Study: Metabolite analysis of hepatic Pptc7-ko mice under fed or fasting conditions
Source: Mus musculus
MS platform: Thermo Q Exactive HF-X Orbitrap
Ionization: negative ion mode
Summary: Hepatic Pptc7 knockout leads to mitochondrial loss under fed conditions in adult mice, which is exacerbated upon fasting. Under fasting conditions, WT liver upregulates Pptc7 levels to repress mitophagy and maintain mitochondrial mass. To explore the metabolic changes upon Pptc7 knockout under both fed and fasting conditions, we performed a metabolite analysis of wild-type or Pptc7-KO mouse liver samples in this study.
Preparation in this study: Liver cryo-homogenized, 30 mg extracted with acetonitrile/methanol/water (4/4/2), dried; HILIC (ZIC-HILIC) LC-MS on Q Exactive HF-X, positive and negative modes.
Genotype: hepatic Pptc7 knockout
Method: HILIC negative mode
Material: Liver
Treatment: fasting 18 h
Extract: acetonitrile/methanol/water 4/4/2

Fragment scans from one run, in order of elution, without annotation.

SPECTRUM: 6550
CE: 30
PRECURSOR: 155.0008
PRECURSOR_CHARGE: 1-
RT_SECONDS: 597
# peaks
59.0127,1.000 136.9358,0.028 109.0396,0.010

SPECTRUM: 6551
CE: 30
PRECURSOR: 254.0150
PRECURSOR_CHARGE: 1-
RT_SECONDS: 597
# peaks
61.9872,1.000

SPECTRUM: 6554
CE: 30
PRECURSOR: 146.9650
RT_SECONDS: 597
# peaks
61.9872,1.000 57.9746,0.023 146.9650,0.023

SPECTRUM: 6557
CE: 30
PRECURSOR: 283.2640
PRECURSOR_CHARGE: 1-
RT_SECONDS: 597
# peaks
283.2641,1.000 201.0249,0.011 59.0127,0.005

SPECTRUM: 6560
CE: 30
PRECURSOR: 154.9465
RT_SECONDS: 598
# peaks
59.0127,1.000 154.9465,0.303 136.9358,0.020
58.9834,0.015

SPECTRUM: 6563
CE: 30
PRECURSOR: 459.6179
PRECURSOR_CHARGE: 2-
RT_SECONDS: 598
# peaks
78.9580,1.000 134.0463,0.371 408.0116,0.111
573.1809,0.108 315.0232,0.091 346.0555,0.080
493.2144,0.079 357.0889,0.076 272.9571,0.073
211.0009,0.070

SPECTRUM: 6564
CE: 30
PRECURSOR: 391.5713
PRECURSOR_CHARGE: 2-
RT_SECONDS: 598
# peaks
255.0888,1.000 346.0557,0.564 292.8915,0.411
61.9873,0.367 212.0825,0.199 78.9580,0.158
195.0506,0.131 96.9686,0.110 256.0923,0.070
528.0543,0.059

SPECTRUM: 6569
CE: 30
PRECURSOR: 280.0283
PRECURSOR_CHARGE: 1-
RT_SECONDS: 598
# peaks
195.0503,1.000 177.0397,0.091 75.0077,0.038
129.0183,0.023 61.9873,0.012

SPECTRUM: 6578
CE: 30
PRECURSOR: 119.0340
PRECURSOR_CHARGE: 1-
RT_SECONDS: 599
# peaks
94.0289,1.000 61.9872,0.527 79.9702,0.333
87.0634,0.303 107.9646,0.281

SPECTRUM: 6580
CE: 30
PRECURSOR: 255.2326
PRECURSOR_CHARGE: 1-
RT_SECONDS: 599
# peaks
255.2328,1.000 154.9466,0.028 172.9572,0.025
61.9872,0.023 212.0820,0.009 194.9393,0.006

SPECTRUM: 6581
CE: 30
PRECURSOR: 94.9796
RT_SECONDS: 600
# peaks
76.9689,1.000 94.9796,0.354

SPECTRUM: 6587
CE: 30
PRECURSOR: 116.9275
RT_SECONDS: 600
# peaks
116.9277,1.000 99.9248,0.099

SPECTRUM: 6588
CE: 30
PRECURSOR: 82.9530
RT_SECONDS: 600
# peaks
82.9531,1.000 66.9581,0.038

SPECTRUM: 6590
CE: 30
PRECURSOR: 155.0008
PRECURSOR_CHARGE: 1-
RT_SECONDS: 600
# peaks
59.0127,1.000 136.9358,0.030 58.9831,0.016
59.0414,0.012 109.0397,0.011

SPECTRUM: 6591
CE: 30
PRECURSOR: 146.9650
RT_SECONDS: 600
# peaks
61.9872,1.000 146.9656,0.021 61.9557,0.020
136.9147,0.011 62.0181,0.011 62.0196,0.010

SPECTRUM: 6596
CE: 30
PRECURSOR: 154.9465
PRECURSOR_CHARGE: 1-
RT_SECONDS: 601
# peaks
59.0127,1.000 154.9465,0.327 136.9358,0.023
58.9834,0.018 59.0413,0.013 109.0397,0.011

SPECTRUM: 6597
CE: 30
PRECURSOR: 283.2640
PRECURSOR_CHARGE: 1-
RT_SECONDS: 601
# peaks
283.2640,1.000 201.0247,0.011

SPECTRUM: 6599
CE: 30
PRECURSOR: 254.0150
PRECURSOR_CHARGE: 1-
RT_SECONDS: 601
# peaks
61.9873,1.000 61.9556,0.017

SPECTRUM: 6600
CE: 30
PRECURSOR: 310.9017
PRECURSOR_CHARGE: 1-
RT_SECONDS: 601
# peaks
274.8808,1.000 292.8914,0.576 232.9243,0.025

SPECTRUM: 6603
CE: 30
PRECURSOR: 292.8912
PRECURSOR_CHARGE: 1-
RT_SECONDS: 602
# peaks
274.8808,1.000 292.8914,0.250 232.9244,0.248

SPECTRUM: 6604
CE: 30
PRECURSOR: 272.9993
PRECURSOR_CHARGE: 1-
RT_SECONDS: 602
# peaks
116.9276,1.000 124.0064,0.161 126.0022,0.118
254.8723,0.061 61.9873,0.020 126.0106,0.019

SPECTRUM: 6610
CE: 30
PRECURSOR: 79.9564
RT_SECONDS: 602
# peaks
79.9563,1.000 79.9100,0.007

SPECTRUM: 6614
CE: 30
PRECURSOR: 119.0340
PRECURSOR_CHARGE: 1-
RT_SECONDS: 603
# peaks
94.0287,1.000 79.9561,0.807 82.9340,0.439
78.0750,0.428 66.0617,0.415 113.1084,0.378

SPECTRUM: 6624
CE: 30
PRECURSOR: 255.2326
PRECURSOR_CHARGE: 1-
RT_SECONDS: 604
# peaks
255.2327,1.000 254.9686,0.005

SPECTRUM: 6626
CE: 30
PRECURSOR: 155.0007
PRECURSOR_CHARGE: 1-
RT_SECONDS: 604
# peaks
59.0128,1.000 58.9834,0.015 109.0396,0.013

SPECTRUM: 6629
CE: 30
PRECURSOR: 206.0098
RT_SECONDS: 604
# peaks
124.0064,1.000 119.9751,0.022 79.9561,0.011

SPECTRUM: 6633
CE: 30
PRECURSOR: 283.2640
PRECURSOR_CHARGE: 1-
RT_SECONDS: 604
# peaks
283.2641,1.000 124.0063,0.010

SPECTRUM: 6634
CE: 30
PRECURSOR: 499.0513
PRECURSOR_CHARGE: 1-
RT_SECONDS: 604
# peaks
124.0064,1.000 249.0218,0.125

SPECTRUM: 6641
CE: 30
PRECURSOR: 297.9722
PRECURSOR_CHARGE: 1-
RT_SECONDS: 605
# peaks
124.0063,1.000 262.0070,0.030 123.9162,0.014
79.9562,0.014 124.0936,0.012

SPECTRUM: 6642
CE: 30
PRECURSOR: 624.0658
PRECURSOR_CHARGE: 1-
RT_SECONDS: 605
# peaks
124.0064,1.000 249.0218,0.646 378.0965,0.017
190.9393,0.017 300.0604,0.017 270.2731,0.016
204.0899,0.014 106.0750,0.014 85.9733,0.014

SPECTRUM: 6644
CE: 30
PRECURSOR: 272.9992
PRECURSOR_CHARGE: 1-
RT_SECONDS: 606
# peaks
124.0064,1.000 126.0022,0.896 116.9275,0.555
126.0100,0.122 254.8721,0.041 81.9519,0.016
272.9999,0.015 229.9215,0.012 61.9872,0.010
262.1635,0.010

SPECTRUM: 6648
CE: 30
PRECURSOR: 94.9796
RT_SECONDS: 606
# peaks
76.9690,1.000 94.9797,0.776 79.9563,0.092

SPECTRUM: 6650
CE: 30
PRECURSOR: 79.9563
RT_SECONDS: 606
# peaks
79.9563,1.000 79.9096,0.016 80.0015,0.012

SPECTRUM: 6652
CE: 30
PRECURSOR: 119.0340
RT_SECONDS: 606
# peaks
59.0128,1.000 79.9563,0.459 68.0581,0.230

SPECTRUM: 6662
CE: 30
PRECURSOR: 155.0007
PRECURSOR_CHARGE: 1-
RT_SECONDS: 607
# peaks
59.0127,1.000 58.9834,0.020 59.0413,0.013

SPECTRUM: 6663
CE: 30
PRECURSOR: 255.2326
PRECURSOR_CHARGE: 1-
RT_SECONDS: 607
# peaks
255.2327,1.000 254.9690,0.009

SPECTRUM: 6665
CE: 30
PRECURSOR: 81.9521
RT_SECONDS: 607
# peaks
81.9521,1.000 81.9604,0.136 82.0287,0.017
81.9994,0.015 81.9032,0.013

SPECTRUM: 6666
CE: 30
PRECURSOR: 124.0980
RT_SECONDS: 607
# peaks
79.9563,1.000 106.9798,0.047 124.0992,0.027
64.9692,0.025 79.9098,0.024 80.9641,0.023

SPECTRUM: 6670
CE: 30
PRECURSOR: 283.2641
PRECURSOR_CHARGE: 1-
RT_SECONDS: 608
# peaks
283.2640,1.000 124.0066,0.007

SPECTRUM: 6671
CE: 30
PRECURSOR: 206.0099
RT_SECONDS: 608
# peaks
124.0064,1.000 119.9751,0.028 123.9171,0.018
79.9561,0.011 124.0983,0.011

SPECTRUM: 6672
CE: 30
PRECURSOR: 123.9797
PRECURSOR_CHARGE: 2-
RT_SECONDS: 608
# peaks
79.9563,1.000 106.9797,0.053 64.9691,0.028
80.9641,0.025

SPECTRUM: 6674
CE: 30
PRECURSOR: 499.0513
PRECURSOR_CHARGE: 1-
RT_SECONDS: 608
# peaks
124.0064,1.000 249.0219,0.150 227.0806,0.012
227.0683,0.010

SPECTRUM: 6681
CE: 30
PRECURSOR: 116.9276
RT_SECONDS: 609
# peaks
116.9276,1.000 99.9248,0.101

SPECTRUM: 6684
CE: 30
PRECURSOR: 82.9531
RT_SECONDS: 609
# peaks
82.9532,1.000 66.9582,0.036

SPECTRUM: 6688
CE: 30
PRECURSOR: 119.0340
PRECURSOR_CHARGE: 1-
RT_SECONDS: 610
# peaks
79.9562,1.000 69.2043,0.320 94.0289,0.315
68.7219,0.281 117.5063,0.276 73.1414,0.273
79.6934,0.270 110.5261,0.268 90.9234,0.253
66.4531,0.249

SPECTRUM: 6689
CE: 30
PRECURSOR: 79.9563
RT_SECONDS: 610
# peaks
79.9563,1.000 79.9100,0.011 80.0014,0.008

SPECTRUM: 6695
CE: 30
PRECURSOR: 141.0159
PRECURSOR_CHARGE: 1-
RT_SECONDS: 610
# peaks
59.0127,1.000 141.0198,0.036 70.0465,0.019
70.0153,0.015

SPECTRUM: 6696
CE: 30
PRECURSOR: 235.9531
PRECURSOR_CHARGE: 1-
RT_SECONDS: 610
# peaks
61.9872,1.000 61.9557,0.017 59.0127,0.015

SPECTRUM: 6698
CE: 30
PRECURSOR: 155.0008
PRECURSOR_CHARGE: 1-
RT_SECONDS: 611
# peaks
59.0127,1.000 136.9358,0.032 58.9834,0.013

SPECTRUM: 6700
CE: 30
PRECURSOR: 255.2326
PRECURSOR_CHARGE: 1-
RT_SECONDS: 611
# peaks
255.2327,1.000 172.9570,0.012 154.9464,0.010
61.9872,0.009

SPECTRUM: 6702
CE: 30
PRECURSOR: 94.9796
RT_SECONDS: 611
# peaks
76.9690,1.000 94.9796,0.351 76.9252,0.011

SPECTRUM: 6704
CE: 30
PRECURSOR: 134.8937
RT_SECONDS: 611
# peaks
134.8937,1.000 75.0077,0.026 99.9248,0.006

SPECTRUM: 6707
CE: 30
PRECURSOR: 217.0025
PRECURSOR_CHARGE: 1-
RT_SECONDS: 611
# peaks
59.0127,1.000 174.9917,0.453 217.0026,0.373
116.9335,0.012 132.9809,0.011

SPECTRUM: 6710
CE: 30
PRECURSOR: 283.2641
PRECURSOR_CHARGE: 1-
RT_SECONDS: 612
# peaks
283.2640,1.000 201.0251,0.005

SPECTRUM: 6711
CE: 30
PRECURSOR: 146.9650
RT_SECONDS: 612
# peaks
61.9872,1.000 59.0127,0.027 146.9650,0.024
57.9745,0.022 61.9557,0.018 62.0196,0.015
62.0180,0.010

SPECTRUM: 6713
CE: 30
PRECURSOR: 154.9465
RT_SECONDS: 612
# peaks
59.0127,1.000 154.9465,0.264 136.9357,0.020

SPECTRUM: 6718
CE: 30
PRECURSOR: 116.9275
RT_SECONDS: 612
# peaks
116.9275,1.000 99.9247,0.097

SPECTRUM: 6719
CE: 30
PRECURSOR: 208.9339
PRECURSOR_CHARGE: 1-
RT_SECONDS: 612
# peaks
124.0064,1.000 61.9872,0.348 172.9571,0.039
121.0285,0.037 154.9465,0.012 142.9975,0.012

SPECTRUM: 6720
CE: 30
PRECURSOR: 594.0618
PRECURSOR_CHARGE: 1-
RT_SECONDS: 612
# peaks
344.9760,1.000 326.9649,0.916 594.0618,0.546
78.9580,0.427 386.9860,0.279 243.0272,0.182
134.0462,0.148 368.9750,0.117 459.0076,0.088
225.0164,0.059

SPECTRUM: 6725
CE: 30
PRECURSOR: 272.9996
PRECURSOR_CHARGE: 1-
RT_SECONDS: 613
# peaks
116.9275,1.000 254.8723,0.063 124.0062,0.022
126.0021,0.021

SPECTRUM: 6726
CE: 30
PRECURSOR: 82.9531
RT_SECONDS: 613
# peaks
82.9531,1.000 66.9581,0.034

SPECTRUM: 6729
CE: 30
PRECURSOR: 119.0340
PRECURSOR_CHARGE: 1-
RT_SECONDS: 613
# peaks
79.9562,1.000 94.0288,0.937 85.9259,0.581
77.0389,0.569 100.0356,0.569 93.1044,0.550

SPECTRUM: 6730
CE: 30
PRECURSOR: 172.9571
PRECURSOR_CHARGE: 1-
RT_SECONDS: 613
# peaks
154.9464,1.000 172.9571,0.147 76.9688,0.010

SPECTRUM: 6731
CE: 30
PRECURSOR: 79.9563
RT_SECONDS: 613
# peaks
79.9563,1.000 79.9094,0.005

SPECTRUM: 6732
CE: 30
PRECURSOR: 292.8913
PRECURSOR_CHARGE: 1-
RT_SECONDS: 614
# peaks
274.8808,1.000 292.8914,0.262 232.9244,0.225

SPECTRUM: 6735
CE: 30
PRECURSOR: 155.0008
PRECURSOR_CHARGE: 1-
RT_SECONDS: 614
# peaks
59.0127,1.000 136.9358,0.029 58.9834,0.020
59.0412,0.011

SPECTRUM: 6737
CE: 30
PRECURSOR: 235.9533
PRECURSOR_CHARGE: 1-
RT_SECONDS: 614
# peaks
61.9872,1.000 59.0127,0.017

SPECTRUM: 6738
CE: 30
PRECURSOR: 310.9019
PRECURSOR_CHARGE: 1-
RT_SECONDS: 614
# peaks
274.8807,1.000 292.8913,0.584 232.9242,0.024

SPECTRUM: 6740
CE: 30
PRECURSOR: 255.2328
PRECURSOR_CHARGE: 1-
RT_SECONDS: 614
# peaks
255.2327,1.000 172.9571,0.029 154.9466,0.023
61.9873,0.009

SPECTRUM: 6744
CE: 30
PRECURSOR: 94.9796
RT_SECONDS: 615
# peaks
76.9690,1.000 94.9796,0.313 76.9253,0.014

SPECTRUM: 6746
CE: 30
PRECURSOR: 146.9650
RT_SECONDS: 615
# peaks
61.9873,1.000 146.9653,0.022 61.9555,0.019
62.0183,0.018 96.1161,0.013

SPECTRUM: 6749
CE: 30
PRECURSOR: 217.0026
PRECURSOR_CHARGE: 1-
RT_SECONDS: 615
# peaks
59.0128,1.000 174.9917,0.454 217.0025,0.364
116.9335,0.015

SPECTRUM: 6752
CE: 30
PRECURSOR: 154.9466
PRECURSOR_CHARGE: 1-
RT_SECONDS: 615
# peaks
59.0127,1.000 154.9465,0.325 136.9359,0.027
58.9834,0.016 59.0414,0.011

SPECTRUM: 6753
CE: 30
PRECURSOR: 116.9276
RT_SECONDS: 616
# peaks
116.9276,1.000 99.9248,0.101 59.0127,0.005

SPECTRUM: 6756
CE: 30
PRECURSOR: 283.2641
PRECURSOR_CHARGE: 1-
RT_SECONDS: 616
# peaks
283.2641,1.000 201.0248,0.007

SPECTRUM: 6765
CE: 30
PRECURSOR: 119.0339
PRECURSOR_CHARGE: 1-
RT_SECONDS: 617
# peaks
94.0288,1.000 61.9871,0.481 93.0335,0.433
93.0100,0.397 61.0665,0.391 112.8936,0.387
106.9270,0.361

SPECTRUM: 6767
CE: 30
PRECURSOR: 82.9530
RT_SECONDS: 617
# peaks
82.9531,1.000 66.9581,0.035

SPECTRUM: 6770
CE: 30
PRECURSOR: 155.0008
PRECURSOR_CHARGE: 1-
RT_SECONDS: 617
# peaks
59.0127,1.000 136.9358,0.025 58.9834,0.017
59.0413,0.010

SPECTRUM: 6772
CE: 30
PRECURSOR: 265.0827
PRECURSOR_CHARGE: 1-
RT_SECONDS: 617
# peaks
124.0064,1.000 222.0962,0.205 137.0425,0.130
136.0393,0.113 178.1059,0.069 248.0755,0.057
136.0587,0.051 61.9872,0.032 106.9401,0.030
230.0654,0.030

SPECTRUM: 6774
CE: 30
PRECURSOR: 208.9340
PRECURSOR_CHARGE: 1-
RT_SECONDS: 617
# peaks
124.0064,1.000 61.9873,0.342 121.0285,0.209
172.9571,0.160 154.9466,0.062 142.9977,0.039
87.0078,0.036 208.9341,0.027 127.0502,0.026
80.9642,0.025

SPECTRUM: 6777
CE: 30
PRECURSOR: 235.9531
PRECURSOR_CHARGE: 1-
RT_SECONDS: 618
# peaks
61.9872,1.000 59.0128,0.012 61.9556,0.010

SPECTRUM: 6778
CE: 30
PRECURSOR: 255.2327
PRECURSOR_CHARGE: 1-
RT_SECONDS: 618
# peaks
255.2329,1.000 172.9572,0.015 154.9465,0.014
61.9872,0.006

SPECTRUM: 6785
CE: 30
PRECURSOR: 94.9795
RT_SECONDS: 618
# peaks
76.9690,1.000 94.9796,0.332

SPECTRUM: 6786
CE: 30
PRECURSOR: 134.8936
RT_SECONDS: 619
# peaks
134.8937,1.000 75.0077,0.027 99.9248,0.006

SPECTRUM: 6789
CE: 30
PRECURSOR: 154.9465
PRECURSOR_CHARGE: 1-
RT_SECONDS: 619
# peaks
59.0127,1.000 154.9466,0.263 136.9359,0.024
58.9834,0.016

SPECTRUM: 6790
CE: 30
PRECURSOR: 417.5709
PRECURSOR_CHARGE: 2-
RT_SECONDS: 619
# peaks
78.9580,1.000 134.0462,0.437 489.0865,0.079
408.0114,0.078 315.0229,0.075 211.0008,0.075
409.1202,0.073 427.1305,0.067 272.9570,0.067
346.0555,0.063

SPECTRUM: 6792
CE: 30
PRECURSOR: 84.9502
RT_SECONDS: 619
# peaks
84.9501,1.000 68.9552,0.030

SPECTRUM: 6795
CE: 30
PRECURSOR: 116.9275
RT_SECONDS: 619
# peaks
116.9275,1.000 99.9247,0.100

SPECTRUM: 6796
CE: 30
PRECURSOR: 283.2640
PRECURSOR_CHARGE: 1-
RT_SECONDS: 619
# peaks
283.2642,1.000 282.9570,0.006

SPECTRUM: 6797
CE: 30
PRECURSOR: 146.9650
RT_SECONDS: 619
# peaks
61.9872,1.000 57.9746,0.034 146.9651,0.022
61.9556,0.018 59.0128,0.017 87.0078,0.012
85.0284,0.012 57.0336,0.012 62.0182,0.011

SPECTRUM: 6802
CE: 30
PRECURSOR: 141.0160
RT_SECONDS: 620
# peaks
59.0127,1.000 141.0198,0.029 125.0967,0.024
63.2000,0.018 91.6980,0.017 53.7738,0.016
59.1420,0.016 86.3297,0.016 61.6845,0.015

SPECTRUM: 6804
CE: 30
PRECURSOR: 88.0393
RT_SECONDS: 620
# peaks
88.0394,1.000 87.9858,0.007

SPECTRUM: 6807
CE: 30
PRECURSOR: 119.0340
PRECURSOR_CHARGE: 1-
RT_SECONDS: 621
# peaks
94.0289,1.000 85.8816,0.974 79.9562,0.945
69.0210,0.709

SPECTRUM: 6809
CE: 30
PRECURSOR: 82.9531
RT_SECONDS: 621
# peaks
82.9530,1.000 66.9581,0.034

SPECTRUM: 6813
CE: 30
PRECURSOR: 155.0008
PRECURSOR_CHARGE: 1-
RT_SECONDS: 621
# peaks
59.0127,1.000 136.9358,0.027 58.9834,0.019
59.0430,0.010

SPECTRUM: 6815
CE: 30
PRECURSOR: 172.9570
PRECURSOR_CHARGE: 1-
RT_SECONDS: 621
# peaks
154.9466,1.000 172.9572,0.138 76.9688,0.011
136.9356,0.010

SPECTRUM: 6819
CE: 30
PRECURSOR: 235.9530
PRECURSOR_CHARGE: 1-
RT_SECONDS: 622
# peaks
61.9872,1.000 61.9556,0.019 59.0127,0.011
62.0198,0.010

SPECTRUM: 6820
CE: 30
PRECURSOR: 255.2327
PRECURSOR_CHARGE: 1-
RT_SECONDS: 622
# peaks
255.2327,1.000 172.9571,0.023 154.9465,0.023
211.0828,0.010 61.9872,0.007

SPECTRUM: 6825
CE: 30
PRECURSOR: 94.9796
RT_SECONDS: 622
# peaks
76.9690,1.000 94.9796,0.333 76.9253,0.018

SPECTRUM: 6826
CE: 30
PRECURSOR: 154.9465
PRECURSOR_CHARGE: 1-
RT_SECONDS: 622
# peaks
59.0127,1.000 154.9465,0.323 136.9358,0.025
58.9834,0.011

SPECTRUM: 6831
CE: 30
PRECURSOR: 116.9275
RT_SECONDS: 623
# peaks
116.9276,1.000 99.9248,0.105 73.0285,0.005

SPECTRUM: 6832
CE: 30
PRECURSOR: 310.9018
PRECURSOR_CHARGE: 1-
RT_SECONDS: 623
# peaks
274.8810,1.000 292.8915,0.571 232.9245,0.021

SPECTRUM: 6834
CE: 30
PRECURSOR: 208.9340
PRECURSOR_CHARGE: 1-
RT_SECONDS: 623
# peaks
124.0065,1.000 61.9873,0.388 172.9572,0.142
121.0286,0.135 154.9464,0.043 142.9980,0.035
208.9346,0.025 173.0086,0.015 79.9563,0.012
87.0077,0.012

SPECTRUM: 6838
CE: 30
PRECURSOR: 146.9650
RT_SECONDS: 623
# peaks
61.9873,1.000 146.9646,0.027 55.9160,0.010
62.0196,0.010 61.9558,0.010 138.0321,0.010

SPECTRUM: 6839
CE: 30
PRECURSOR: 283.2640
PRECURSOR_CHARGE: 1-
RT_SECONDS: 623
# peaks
283.2641,1.000

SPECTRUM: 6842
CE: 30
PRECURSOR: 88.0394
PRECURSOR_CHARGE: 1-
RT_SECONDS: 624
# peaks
88.0393,1.000 71.0128,0.006

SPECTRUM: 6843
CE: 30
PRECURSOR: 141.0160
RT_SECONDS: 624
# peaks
59.0127,1.000 121.1012,0.024 52.9600,0.021
79.9437,0.017

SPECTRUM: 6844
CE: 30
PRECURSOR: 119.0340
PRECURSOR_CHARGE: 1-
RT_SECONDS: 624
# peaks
61.9873,1.000 93.0335,0.732 116.5607,0.465
116.5395,0.458 57.3032,0.444 51.4941,0.434
71.5524,0.414 117.1990,0.403

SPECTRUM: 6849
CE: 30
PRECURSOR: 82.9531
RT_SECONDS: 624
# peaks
82.9531,1.000 66.9581,0.035

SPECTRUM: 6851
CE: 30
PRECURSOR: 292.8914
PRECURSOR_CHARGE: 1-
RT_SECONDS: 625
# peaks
274.8808,1.000 292.8914,0.254 232.9243,0.185

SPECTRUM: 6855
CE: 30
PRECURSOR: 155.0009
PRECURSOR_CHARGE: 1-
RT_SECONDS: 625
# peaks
59.0127,1.000 136.9358,0.036 58.9834,0.018
96.9590,0.014

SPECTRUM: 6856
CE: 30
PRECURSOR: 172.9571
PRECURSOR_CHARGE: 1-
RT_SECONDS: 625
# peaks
154.9465,1.000 172.9572,0.137 76.9688,0.011

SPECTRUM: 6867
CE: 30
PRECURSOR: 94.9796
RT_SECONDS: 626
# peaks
76.9690,1.000 94.9797,0.330 76.9254,0.016

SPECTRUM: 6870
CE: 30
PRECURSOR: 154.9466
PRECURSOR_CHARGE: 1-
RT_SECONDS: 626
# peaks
59.0127,1.000 154.9465,0.292 136.9358,0.027
58.9834,0.015

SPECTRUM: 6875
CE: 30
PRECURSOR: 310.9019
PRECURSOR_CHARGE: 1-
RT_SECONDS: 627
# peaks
274.8809,1.000 292.8914,0.567 232.9243,0.023

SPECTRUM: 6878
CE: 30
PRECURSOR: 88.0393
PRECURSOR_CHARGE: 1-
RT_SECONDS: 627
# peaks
88.0393,1.000 87.9855,0.010 88.0921,0.010

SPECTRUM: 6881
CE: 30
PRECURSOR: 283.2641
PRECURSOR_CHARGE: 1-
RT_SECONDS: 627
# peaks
283.2641,1.000 88.0394,0.072 130.0613,0.046
112.0506,0.007

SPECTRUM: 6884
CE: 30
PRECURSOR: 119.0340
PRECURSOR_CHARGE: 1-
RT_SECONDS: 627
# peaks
94.0289,1.000 61.9872,0.511 56.5964,0.461
83.4330,0.457 58.7257,0.420 62.1557,0.418
92.2322,0.399 61.0960,0.396 61.7141,0.393
53.1303,0.377
